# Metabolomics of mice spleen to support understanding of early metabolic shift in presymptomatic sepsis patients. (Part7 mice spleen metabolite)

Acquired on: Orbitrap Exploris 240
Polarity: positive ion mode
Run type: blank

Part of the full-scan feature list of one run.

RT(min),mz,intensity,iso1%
14.59,579.361,7.9e4,-
14.59,168.102,5.9e4,-
14.59,202.144,5.8e4,-
14.60,491.309,7.3e4,-
14.60,287.149,7.1e4,-
14.61,177.956,6.9e4,-
14.61,347.125,6.7e4,-
14.61,337.272,6.4e4,-
14.61,609.881,6.2e4,-
14.62,89.071,7.1e4,-
14.62,207.159,6.8e4,-
14.62,245.051,6.4e4,-
14.62,554.411,6.1e4,-
14.63,196.126,6.1e4,-
14.63,313.177,5.8e4,-
14.63,237.148,5.3e4,-
14.66,334.308,1.3e5,-
14.66,587.868,7.7e4,-
14.66,291.195,6.5e4,-
14.66,184.133,6.4e4,-
14.67,369.384,9.0e4,-
14.67,470.812,7.6e4,-
14.67,230.890,6.5e4,-
14.67,511.327,5.9e4,-
14.67,288.290,5.8e4,-
14.67,225.110,5.3e4,-
14.68,197.154,8.1e4,-
14.68,193.970,7.0e4,-
14.68,155.047,6.2e4,-
14.68,716.437,5.9e4,-
14.68,136.990,5.9e4,-
14.68,67.054,5.9e4,-
14.68,380.301,5.5e4,-
14.69,535.335,9.5e4,-
14.69,98.079,8.4e4,-
14.69,361.222,6.7e4,-
14.69,446.802,6.0e4,-
14.69,70.073,5.8e4,-
14.69,135.102,5.7e4,-
14.69,481.890,5.0e4,-
14.70,415.211,8.0e4,-
14.70,144.066,7.7e4,-
14.70,308.279,5.9e4,-
14.70,230.183,5.5e4,-
14.70,595.372,5.3e4,-
14.71,127.112,7.0e4,-
14.71,445.288,6.5e4,-
14.71,206.988,6.4e4,-
14.71,279.232,6.3e4,-
14.71,154.123,6.0e4,-
14.71,503.799,5.6e4,-
14.72,187.096,7.5e4,-
14.72,93.070,5.9e4,-
14.72,237.221,5.0e4,-
14.73,309.241,6.6e4,-
14.73,253.946,6.4e4,-
14.73,810.601,5.8e4,-
14.74,163.075,7.4e4,-
14.74,184.144,7.3e4,-
14.74,701.410,6.8e4,-
14.74,172.170,6.2e4,-
14.74,440.869,5.5e4,-
14.76,365.303,6.7e4,-
14.76,241.142,6.0e4,-
14.76,244.227,5.7e4,-
14.76,196.126,5.1e4,-
14.76,285.206,4.8e4,-
14.77,601.374,7.2e4,-
14.77,579.361,6.9e4,-
14.77,167.070,5.9e4,-
14.78,193.122,7.5e4,-
14.78,183.174,6.0e4,-
14.79,230.890,7.0e4,-
14.79,653.407,6.9e4,-
14.80,477.301,8.3e4,-
14.80,518.813,7.4e4,-
14.80,144.983,6.0e4,-
14.80,350.327,5.8e4,-
14.81,136.990,7.0e4,-
14.81,848.519,7.0e4,-
14.81,114.055,6.2e4,-
14.81,97.101,5.7e4,-
14.82,631.392,8.3e4,-
14.82,150.112,7.0e4,-
14.82,573.359,6.9e4,-
14.82,121.954,6.1e4,-
14.82,148.973,5.2e4,-
14.83,193.970,6.3e4,-
14.83,148.097,5.4e4,-
14.83,209.116,4.9e4,-
14.84,246.863,6.9e4,-
14.84,347.125,6.0e4,-
14.85,412.378,2.7e5,32
14.85,380.301,7.0e4,-
14.85,691.351,6.9e4,-
14.85,89.964,6.8e4,-
14.85,471.796,6.5e4,-
14.87,760.463,7.8e4,-
14.87,291.195,6.7e4,-
14.87,521.829,5.9e4,-
